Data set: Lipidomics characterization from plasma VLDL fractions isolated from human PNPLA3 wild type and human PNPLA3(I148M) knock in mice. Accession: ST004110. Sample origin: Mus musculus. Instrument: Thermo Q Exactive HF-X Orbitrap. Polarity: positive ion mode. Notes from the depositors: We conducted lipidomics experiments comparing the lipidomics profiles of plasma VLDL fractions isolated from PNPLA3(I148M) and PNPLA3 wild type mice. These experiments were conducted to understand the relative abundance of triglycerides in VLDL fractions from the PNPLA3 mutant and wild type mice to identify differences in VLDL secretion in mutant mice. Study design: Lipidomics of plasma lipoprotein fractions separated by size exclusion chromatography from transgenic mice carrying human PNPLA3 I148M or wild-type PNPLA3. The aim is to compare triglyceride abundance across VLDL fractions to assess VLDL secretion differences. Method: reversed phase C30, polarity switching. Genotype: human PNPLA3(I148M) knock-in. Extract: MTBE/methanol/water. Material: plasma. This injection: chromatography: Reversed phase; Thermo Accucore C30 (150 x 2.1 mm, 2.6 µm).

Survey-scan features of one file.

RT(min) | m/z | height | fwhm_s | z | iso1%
8.47 | 266.2228 | 1.1e5 | 7 | - | -
8.50 | 492.4028 | 1.5e5 | 14 | - | -
8.56 | 345.0472 | 1.0e5 | 41 | - | -
8.58 | 393.2975 | 9.9e4 | 44 | - | -
8.59 | 294.2277 | 9.6e4 | 97 | - | -
8.61 | 778.2316 | 2.1e5 | 6 | 1 | 43
8.61 | 432.2383 | 9.6e4 | 48 | - | -
8.62 | 776.2327 | 2.4e5 | 7 | - | -
8.62 | 777.2340 | 2.2e5 | 7 | - | -
8.62 | 675.6769 | 9.6e4 | 73 | - | -
8.68 | 697.6581 | 9.9e4 | 25 | - | -
8.70 | 404.3314 | 1.2e5 | 60 | - | -
8.76 | 211.1441 | 1.1e5 | 134 | - | -
8.78 | 295.2129 | 9.7e4 | 28 | - | -
8.83 | 266.1385 | 9.5e4 | 99 | - | -
8.86 | 661.4651 | 1.1e5 | 13 | - | -
8.87 | 218.2115 | 9.8e4 | 187 | - | -
8.89 | 656.5104 | 1.4e5 | 12 | - | -
8.92 | 266.1966 | 9.4e4 | 177 | - | -
9.18 | 225.1961 | 1.0e5 | 148 | - | -
9.29 | 309.1306 | 1.2e5 | 167 | - | -
9.29 | 429.3188 | 9.4e4 | 92 | - | -
9.30 | 287.1466 | 1.1e5 | 129 | - | -
9.36 | 366.3729 | 3.1e5 | 7 | 1 | 30
9.46 | 262.2377 | 1.0e5 | 117 | - | -
9.46 | 265.0907 | 9.9e4 | 16 | - | -
9.48 | 516.4263 | 9.9e4 | 9 | - | -
9.52 | 689.5244 | 1.0e5 | 239 | - | -
9.60 | 512.5041 | 1.5e5 | 64 | 1 | 41
9.66 | 288.9218 | 2.7e5 | 267 | - | -
9.67 | 340.3575 | 3.6e5 | 7 | 1 | 30
9.69 | 760.6679 | 9.7e4 | 44 | - | -
9.70 | 786.6326 | 3.0e5 | 9 | 1 | 46
9.70 | 447.3453 | 2.1e5 | 47 | - | -
9.71 | 291.2723 | 1.0e5 | 62 | - | -
9.76 | 287.1826 | 1.1e5 | 68 | - | -
9.80 | 201.1234 | 9.5e4 | 78 | - | -
9.85 | 512.3013 | 9.4e4 | 149 | - | -
9.86 | 850.2520 | 2.0e5 | 7 | 1 | 70
9.89 | 432.2383 | 1.1e5 | 95 | - | -
